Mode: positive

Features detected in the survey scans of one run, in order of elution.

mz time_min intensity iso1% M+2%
113.020 8.54 9.1e0 - -
236.940 8.56 7.1e0 - -
186.961 8.57 5.1e1 - -
117.964 8.57 1.2e1 - -
116.972 8.57 6.1e0 - -
101.069 8.58 6.1e0 - -
139.985 8.60 1.4e1 - -
208.934 8.60 6.1e0 - -
158.001 8.61 3.1e1 - -
241.881 8.62 2.0e1 - -
156.972 8.62 1.1e1 - -
485.292 8.62 7.1e0 - -
127.961 8.62 7.1e0 - -
124.953 8.62 5.1e0 - -
241.887 8.63 2.5e1 - -
111.983 8.63 2.2e1 - -
112.964 8.63 1.7e1 - -
159.967 8.63 1.5e1 - -
165.986 8.64 9.1e0 - -
140.958 8.64 8.1e0 - -
126.956 8.64 7.5e0 - -
117.932 8.64 5.3e0 - -
111.518 8.65 1.1e1 - -
113.016 8.65 9.1e0 - -
101.076 8.65 6.0e0 - -
110.018 8.66 3.2e1 - -
114.971 8.66 1.3e1 - -
100.012 8.67 7.9e0 - -
184.984 8.68 1.6e1 - -
102.013 8.69 1.5e1 - -
102.091 8.69 7.1e0 - -
143.042 8.69 5.1e0 - -
115.965 8.70 2.5e1 - -
171.996 8.70 1.7e1 - -
112.518 8.71 1.0e1 - -
110.521 8.71 5.1e0 - -
100.509 8.73 2.3e1 - -
110.017 8.73 2.3e1 - -
139.020 8.74 7.1e0 - -
144.980 8.74 5.1e0 - -
145.937 8.74 1.6e1 - -
169.981 8.75 1.7e1 - -
467.271 8.75 1.7e1 - -
241.883 8.75 1.4e1 - -
111.520 8.77 1.4e1 - -
129.958 8.77 5.5e0 - -
236.939 8.78 1.2e1 - -
117.958 8.78 1.0e1 - -
147.968 8.79 6.1e0 - -
186.959 8.81 4.4e1 - -
171.994 8.81 1.5e1 - -
143.952 8.81 9.1e0 - -
139.983 8.82 2.0e1 - -
449.255 8.82 1.1e1 - -
208.941 8.82 6.1e0 - -
113.010 8.85 9.1e0 - -
165.988 8.85 7.1e0 - -
318.298 8.85 6.1e0 - -
112.512 8.86 8.1e0 - -
158.001 8.87 2.9e1 - -
115.967 8.88 2.3e1 - -
114.971 8.88 1.7e1 - -
143.042 8.89 7.1e0 - -
199.988 8.89 5.1e0 - -
179.992 8.89 5.1e0 - -
141.960 8.90 4.9e1 - -
143.962 8.90 1.4e1 - -
223.989 8.90 7.8e0 - -
467.285 8.92 1.6e1 - -
169.977 8.95 2.1e1 - -
112.961 8.95 1.8e1 - -
155.978 8.95 6.0e0 - -
130.010 8.96 1.5e1 - -
140.999 8.96 1.1e1 - -
117.933 8.96 7.5e0 - -
417.250 8.96 7.1e0 - -
159.964 8.97 1.7e1 - -
110.520 8.97 9.1e0 - -
337.279 8.98 1.2e1 - -
313.272 8.99 7.1e0 - -
171.991 9.00 1.8e1 - -
112.517 9.01 1.4e1 - -
139.025 9.01 5.1e0 - -
131.967 9.01 5.0e0 - -
154.996 9.02 2.6e1 - -
111.981 9.03 2.0e1 - -
303.877 9.03 8.1e0 - -
126.952 9.03 6.1e0 - -
176.976 9.03 6.1e0 - -
467.282 9.04 1.8e1 - -
113.015 9.06 1.0e1 - -
158.001 9.07 3.4e1 - -
156.965 9.07 1.3e1 - -
184.982 9.07 1.5e1 - -
117.937 9.08 1.0e1 - -
101.072 9.08 5.9e0 - -
449.259 9.09 1.3e1 - -
158.006 9.10 2.7e1 - -
115.969 9.10 2.2e1 - -
141.964 9.11 4.5e1 - -
154.985 9.11 2.1e1 - -
192.995 9.11 7.1e0 - -
142.964 9.11 6.5e0 - -
111.516 9.12 1.2e1 - -
112.522 9.12 7.1e0 - -
139.989 9.13 2.0e1 - -
468.217 9.13 5.1e0 - -
281.102 9.14 4.2e1 - -
467.234 9.14 3.9e1 - -
489.102 9.14 1.8e1 - -
795.334 9.15 4.7e1 - -
102.012 9.15 9.6e0 - -
124.958 9.15 7.1e0 - -
487.106 9.16 4.3e1 - -
369.173 9.16 3.5e1 - -
475.249 9.16 3.4e1 - -
827.285 9.16 2.2e1 - -
171.997 9.16 1.7e1 - -
288.293 9.18 2.7e1 - -
114.967 9.18 1.1e1 - -
449.274 9.18 1.0e1 - -
128.949 9.21 4.1e1 - -
158.002 9.21 2.4e1 - -
126.966 9.21 7.3e0 - -
139.991 9.22 3.0e1 - -
149.954 9.22 9.1e0 - -
112.517 9.23 1.1e1 - -
125.970 9.23 5.1e0 - -
144.989 9.24 5.1e0 - -
141.959 9.25 4.9e1 - -
485.276 9.25 5.1e0 - -
158.006 9.27 2.9e1 - -
149.955 9.27 1.0e1 - -
141.003 9.27 1.0e1 - -
125.972 9.29 5.1e0 - -
204.972 9.29 5.1e0 - -
169.977 9.30 1.9e1 - -
130.010 9.30 1.7e1 - -
114.969 9.30 1.2e1 - -
137.962 9.30 5.1e0 - -
115.965 9.31 2.1e1 - -
113.012 9.31 8.2e0 - -
141.963 9.33 4.8e1 - -
258.892 9.33 1.3e1 - -
100.014 9.34 6.1e0 - -
186.958 9.34 4.4e1 - -
182.979 9.34 1.9e1 - -
101.069 9.36 6.1e0 - -
159.967 9.37 1.1e1 - -
127.969 9.38 5.1e0 - -
184.990 9.39 1.6e1 - -
275.207 9.39 1.3e1 - -
156.960 9.40 6.7e0 - -
241.884 9.41 2.1e1 - -
110.016 9.42 2.6e1 - -
102.012 9.42 8.1e0 - -
139.025 9.42 6.1e0 - -
113.017 9.43 1.1e1 - -
158.002 9.44 2.1e1 - -
112.957 9.45 1.7e1 - -
114.968 9.47 7.1e0 - -
111.982 9.49 2.6e1 - -
182.972 9.50 1.6e1 - -
145.934 9.51 1.6e1 - -
113.015 9.52 9.1e0 - -
112.519 9.53 1.2e1 - -
169.972 9.53 1.1e1 - -
125.976 9.53 5.1e0 - -
241.888 9.54 2.3e1 - -
141.962 9.55 4.0e1 - -
101.508 9.55 7.1e0 - -
117.966 9.56 8.1e0 - -
154.994 9.57 1.9e1 - -
126.959 9.57 5.1e0 - -
169.980 9.58 2.3e1 - -
102.012 9.59 1.5e1 - -
143.039 9.59 6.1e0 - -
113.017 9.60 8.0e0 - -
165.982 9.60 7.1e0 - -
337.271 9.61 8.8e0 - -
102.097 9.61 8.1e0 - -
110.019 9.62 3.5e1 - -
115.964 9.62 2.1e1 - -
313.919 9.62 5.1e0 - -
157.998 9.63 2.3e1 - -
171.990 9.63 1.1e1 - -
113.010 9.64 7.1e0 - -
112.962 9.66 1.7e1 - -
130.013 9.66 1.7e1 - -
140.997 9.66 1.1e1 - -
126.964 9.66 6.2e0 - -
171.998 9.67 1.2e1 - -
158.003 9.67 2.3e1 - -
112.517 9.70 1.3e1 - -
112.958 9.71 1.6e1 - -
100.957 9.71 5.1e0 - -
110.515 9.72 6.1e0 - -
101.067 9.72 6.1e0 - -
143.961 9.72 1.9e1 - -
117.934 9.73 7.1e0 - -
